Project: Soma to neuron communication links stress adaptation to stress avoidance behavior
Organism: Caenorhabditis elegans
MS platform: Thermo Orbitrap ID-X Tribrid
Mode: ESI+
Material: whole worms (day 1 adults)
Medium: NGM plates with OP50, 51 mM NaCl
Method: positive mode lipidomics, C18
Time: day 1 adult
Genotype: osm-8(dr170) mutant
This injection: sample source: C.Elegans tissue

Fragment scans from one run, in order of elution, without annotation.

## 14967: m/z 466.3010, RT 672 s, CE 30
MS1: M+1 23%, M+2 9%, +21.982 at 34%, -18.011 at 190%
- (86.1099;78)
- (88.0667;79)
- (101.0589;97)
- (260.9898;100)
- (457.6530;88)

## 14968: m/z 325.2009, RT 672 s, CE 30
- (62.8788;100)
- (107.8641;95)
- (172.4379;90)

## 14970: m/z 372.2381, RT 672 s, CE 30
- (74.0966;34)
- (84.8646;23)
- (88.1120;100)
- (168.0995;23)

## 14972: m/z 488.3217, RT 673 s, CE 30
- (62.9036;35)
- (88.1121;100)
- (392.7604;41)
- (409.0357;35)

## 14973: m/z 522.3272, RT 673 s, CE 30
- (325.2968;96)
- (360.0541;100)
- (375.0580;93)

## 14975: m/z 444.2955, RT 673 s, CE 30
- (59.0602;40)
- (88.1121;100)
- (123.0808;33)
- (237.9644;28)
- (277.1327;27)
- (292.7443;33)

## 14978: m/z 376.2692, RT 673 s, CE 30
- (59.0601;52)
- (88.1119;100)
- (97.0647;48)
- (98.9640;36)
- (99.0436;53)

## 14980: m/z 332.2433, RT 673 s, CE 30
- (88.1124;100)
- (105.1104;65)
- (131.9066;65)
- (145.0877;70)
- (235.2751;74)
- (309.3470;70)

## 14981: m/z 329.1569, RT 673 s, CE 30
- (57.4267;72)
- (71.5367;81)
- (71.5903;100)
- (91.8916;83)
- (101.4608;90)
- (114.9379;77)
- (194.5208;88)

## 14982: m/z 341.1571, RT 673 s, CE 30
- (58.9797;85)
- (75.7022;95)
- (83.6738;86)
- (84.7617;79)
- (89.8563;100)

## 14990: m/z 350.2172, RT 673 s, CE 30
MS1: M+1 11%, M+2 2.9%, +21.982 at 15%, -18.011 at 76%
- (181.1105;92)
- (241.2997;96)
- (253.9848;91)
- (275.2307;100)

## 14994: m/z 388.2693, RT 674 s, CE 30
- (50.1320;23)
- (51.3528;21)
- (59.0603;39)
- (76.7009;22)
- (88.1120;100)
- (104.7952;21)
- (108.2121;21)
- (121.4792;27)
- (129.7773;23)
- (130.4873;22)
- (138.2834;22)
- (214.4135;21)
- (279.2023;23)

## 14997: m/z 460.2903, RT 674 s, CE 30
- (54.0146;41)
- (59.0606;67)
- (74.0966;61)
- (88.1120;83)
- (102.1277;82)
- (119.0855;100)
- (159.0653;95)
- (180.1752;46)
- (263.9084;47)
- (270.7371;42)
- (383.3141;71)

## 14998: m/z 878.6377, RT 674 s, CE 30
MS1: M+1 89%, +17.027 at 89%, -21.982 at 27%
- (154.1615;18)
- (184.0729;100)
- (356.8462;16)
- (712.4933;15)

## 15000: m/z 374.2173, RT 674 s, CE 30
- (59.0603;69)
- (74.0964;75)
- (88.1118;100)
- (187.0974;53)

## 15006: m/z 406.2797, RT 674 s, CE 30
- (75.9353;97)
- (88.1124;100)
- (99.0446;79)
- (101.0602;79)
- (186.8221;83)

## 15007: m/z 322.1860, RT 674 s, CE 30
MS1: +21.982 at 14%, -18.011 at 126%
- (50.0068;78)
- (52.0326;81)
- (62.0915;96)
- (137.1748;97)
- (278.8221;100)

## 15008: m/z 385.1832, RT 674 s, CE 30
- (59.0604;61)
- (88.1117;100)
- (97.0646;86)
- (109.0649;99)
- (123.0412;66)
- (141.0690;58)
- (181.2335;55)
- (195.2082;53)

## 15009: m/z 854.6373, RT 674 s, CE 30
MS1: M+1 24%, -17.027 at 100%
- (184.0730;100)
- (494.7121;6)
- (520.5088;6)
- (613.1868;6)

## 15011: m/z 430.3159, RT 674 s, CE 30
- (50.0370;25)
- (59.0603;31)
- (88.1120;100)
- (111.1205;29)
- (150.8596;31)
- (268.8785;28)
- (269.9039;29)

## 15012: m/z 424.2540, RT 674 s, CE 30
- (89.0593;100)
- (101.8804;78)
- (104.0611;72)
- (124.1005;71)
- (174.0061;73)
- (185.8687;81)
- (239.1491;87)
- (370.7468;84)

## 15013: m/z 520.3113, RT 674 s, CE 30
- (59.0606;88)
- (88.1121;100)
- (169.0871;87)
- (208.8501;85)
- (245.9356;80)
- (391.1483;74)

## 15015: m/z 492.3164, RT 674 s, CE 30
- (59.0601;98)
- (77.9005;52)
- (88.1116;65)
- (95.0343;45)
- (102.1273;100)
- (365.4060;50)

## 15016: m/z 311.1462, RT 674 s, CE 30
- (61.6815;80)
- (63.2094;85)
- (71.3547;78)
- (76.9822;73)
- (82.4605;79)
- (124.7780;100)
- (151.1481;90)

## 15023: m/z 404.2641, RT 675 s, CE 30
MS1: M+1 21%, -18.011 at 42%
- (59.0604;39)
- (88.1121;100)
- (99.5300;32)
- (131.6539;36)
- (179.3601;33)
- (402.6972;33)

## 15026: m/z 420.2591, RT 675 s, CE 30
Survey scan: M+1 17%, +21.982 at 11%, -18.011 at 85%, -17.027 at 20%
- (79.9765;72)
- (97.0647;100)
- (119.9428;75)
- (124.1405;61)
- (217.8424;63)
- (386.9747;61)
- (418.0125;63)

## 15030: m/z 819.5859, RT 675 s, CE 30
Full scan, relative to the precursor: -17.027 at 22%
- (86.0962;9)
- (125.0002;3)
- (146.9816;20)
- (184.0732;100)
- (603.5350;10)
- (614.5208;5)
- (635.5023;4)
- (636.5060;16)
- (760.4944;8)

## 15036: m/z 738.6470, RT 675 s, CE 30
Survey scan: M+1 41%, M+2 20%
- (86.0964;5)
- (115.9863;4)
- (184.0730;100)
- (277.9406;4)
- (377.3445;4)
- (556.5067;4)
- (606.6586;4)
- (620.5995;6)

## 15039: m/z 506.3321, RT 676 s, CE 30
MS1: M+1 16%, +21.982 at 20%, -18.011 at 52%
- (55.9377;45)
- (78.0167;45)
- (88.1117;100)
- (230.1500;44)
- (398.7822;50)

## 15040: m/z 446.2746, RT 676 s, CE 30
- (59.0605;38)
- (88.1121;100)
- (102.1269;36)
- (231.8616;32)

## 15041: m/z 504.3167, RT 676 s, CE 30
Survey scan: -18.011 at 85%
- (55.3577;31)
- (78.9100;33)
- (88.1121;100)
- (94.6945;31)
- (102.1280;42)
- (116.1769;40)
- (132.2223;34)
- (142.6570;36)
- (149.3362;33)
- (173.6134;37)
- (212.4302;36)
- (225.7237;42)

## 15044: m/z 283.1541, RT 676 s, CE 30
- (66.0489;61)
- (104.9922;100)
- (174.8157;68)
- (180.7863;61)
- (195.9191;67)

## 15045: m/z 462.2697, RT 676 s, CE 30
- (51.7005;48)
- (64.5683;45)
- (72.3038;46)
- (86.3963;49)
- (88.1119;100)
- (97.0651;62)
- (99.0437;55)
- (171.4958;46)
- (267.5211;49)
- (323.6341;48)

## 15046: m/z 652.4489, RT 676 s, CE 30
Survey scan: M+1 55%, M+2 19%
- (73.9120;23)
- (129.1295;24)
- (213.0297;26)
- (308.7067;27)
- (495.2678;100)
- (551.3264;58)
- (607.3882;27)

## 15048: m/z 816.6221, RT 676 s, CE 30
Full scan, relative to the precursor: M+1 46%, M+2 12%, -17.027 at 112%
- (159.0986;3)
- (184.0731;100)
- (758.5719;6)
- (772.7337;4)

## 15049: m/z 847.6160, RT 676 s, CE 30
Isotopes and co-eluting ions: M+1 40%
- (102.0551;36)
- (231.4464;14)
- (499.6238;14)
- (603.5320;100)

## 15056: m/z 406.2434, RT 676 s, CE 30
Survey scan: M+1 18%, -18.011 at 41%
- (60.4584;83)
- (72.5087;88)
- (72.7518;97)
- (88.1122;91)
- (92.7183;91)
- (97.6341;84)
- (201.3737;87)
- (363.4084;82)
- (384.2900;100)

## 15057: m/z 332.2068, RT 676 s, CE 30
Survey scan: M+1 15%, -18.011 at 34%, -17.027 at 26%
- (88.1119;100)
- (169.0852;61)
- (198.1678;45)

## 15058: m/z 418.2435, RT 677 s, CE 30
- (77.9750;58)
- (88.1119;100)
- (99.0440;63)
- (167.8167;42)

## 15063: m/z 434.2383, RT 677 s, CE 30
- (88.1120;100)
- (174.8003;54)
- (242.0164;49)
- (247.1309;49)
- (302.0771;61)

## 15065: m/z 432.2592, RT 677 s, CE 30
- (59.9949;32)
- (63.3939;31)
- (88.1119;100)
- (162.1469;36)

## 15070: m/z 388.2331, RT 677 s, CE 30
- (88.1117;100)
- (148.9558;18)
- (158.8576;18)
- (160.0157;18)

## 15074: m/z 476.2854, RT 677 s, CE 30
- (59.0604;92)
- (87.9904;100)
- (88.1119;92)
- (246.0723;90)

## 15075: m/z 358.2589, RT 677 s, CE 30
- (55.9653;42)
- (88.1120;100)
- (160.2023;42)
- (334.8630;34)

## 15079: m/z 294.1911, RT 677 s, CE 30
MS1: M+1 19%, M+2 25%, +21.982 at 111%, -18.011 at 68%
- (89.5080;89)
- (123.0437;83)
- (189.9660;100)

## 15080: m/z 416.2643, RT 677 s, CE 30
- (59.0603;29)
- (88.1120;100)
- (101.8979;34)
- (102.1273;29)
- (134.1389;26)

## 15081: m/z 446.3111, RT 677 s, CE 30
- (57.0671;34)
- (88.1119;100)
- (102.1279;41)
- (344.9208;30)

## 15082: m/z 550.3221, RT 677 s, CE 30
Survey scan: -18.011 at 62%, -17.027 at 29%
- (69.0700;75)
- (81.0699;68)
- (83.0855;65)
- (95.0855;100)
- (97.1008;67)
- (123.1169;41)
- (135.1180;49)

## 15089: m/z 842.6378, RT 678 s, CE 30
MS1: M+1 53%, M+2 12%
- (146.9817;5)
- (184.0732;100)
- (659.4996;11)
- (783.5014;4)
- (784.5861;6)

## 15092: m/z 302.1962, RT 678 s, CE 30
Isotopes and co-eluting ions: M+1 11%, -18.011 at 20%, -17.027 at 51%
- (75.7548;100)

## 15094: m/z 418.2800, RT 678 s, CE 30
- (52.1057;68)
- (57.4543;74)
- (64.3646;74)
- (74.0964;100)
- (95.4388;72)
- (164.4478;74)
- (173.9600;75)
- (357.0260;77)

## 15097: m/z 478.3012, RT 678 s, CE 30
- (88.1119;100)
- (339.3739;16)
- (440.0529;15)
- (453.7515;14)

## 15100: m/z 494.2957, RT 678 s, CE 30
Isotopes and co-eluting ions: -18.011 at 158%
- (75.9794;90)
- (142.0353;97)
- (155.9468;100)
- (318.9958;95)
- (486.7142;97)

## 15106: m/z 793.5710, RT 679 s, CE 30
- (84.7383;32)
- (104.7693;36)
- (111.9236;37)
- (125.1967;30)
- (146.9821;100)
- (180.7392;33)
- (184.0732;65)
- (246.6653;32)

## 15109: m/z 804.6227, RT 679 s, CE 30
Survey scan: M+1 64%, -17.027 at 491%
- (110.0581;5)
- (113.0087;6)
- (151.9986;5)
- (184.0733;100)
- (239.0830;5)
- (353.8562;5)
- (499.0568;5)
- (746.5710;8)

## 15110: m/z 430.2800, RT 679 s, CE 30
- (51.4883;61)
- (88.1119;100)
- (235.7494;57)

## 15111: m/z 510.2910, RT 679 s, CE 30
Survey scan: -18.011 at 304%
- (84.9031;74)
- (201.0010;79)
- (214.2647;100)
- (219.9524;81)
- (331.0490;83)
- (418.1065;95)

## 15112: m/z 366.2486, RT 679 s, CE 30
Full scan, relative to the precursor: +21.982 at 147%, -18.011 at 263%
- (65.1175;79)
- (70.3350;99)
- (74.0408;100)
- (130.5358;95)
- (226.2988;87)

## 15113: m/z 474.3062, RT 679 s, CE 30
- (51.9707;74)
- (58.8934;61)
- (88.1118;100)
- (144.9326;73)
- (378.0277;88)

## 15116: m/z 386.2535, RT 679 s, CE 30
- (50.3279;33)
- (88.1120;100)
- (89.4406;33)
- (124.9987;30)
- (204.6282;30)

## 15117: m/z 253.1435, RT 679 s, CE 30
- (50.3904;90)
- (81.5373;100)
- (81.7663;89)
- (154.1377;94)
- (173.7836;87)
- (219.3311;78)

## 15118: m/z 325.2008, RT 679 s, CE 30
- (91.9794;92)
- (115.1006;100)
- (117.9065;87)
- (123.0801;94)
- (169.0878;92)

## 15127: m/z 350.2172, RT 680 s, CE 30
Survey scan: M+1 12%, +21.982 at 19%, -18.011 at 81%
- (64.6016;90)
- (117.0343;83)
- (133.9161;90)
- (142.1747;100)
- (199.5989;83)
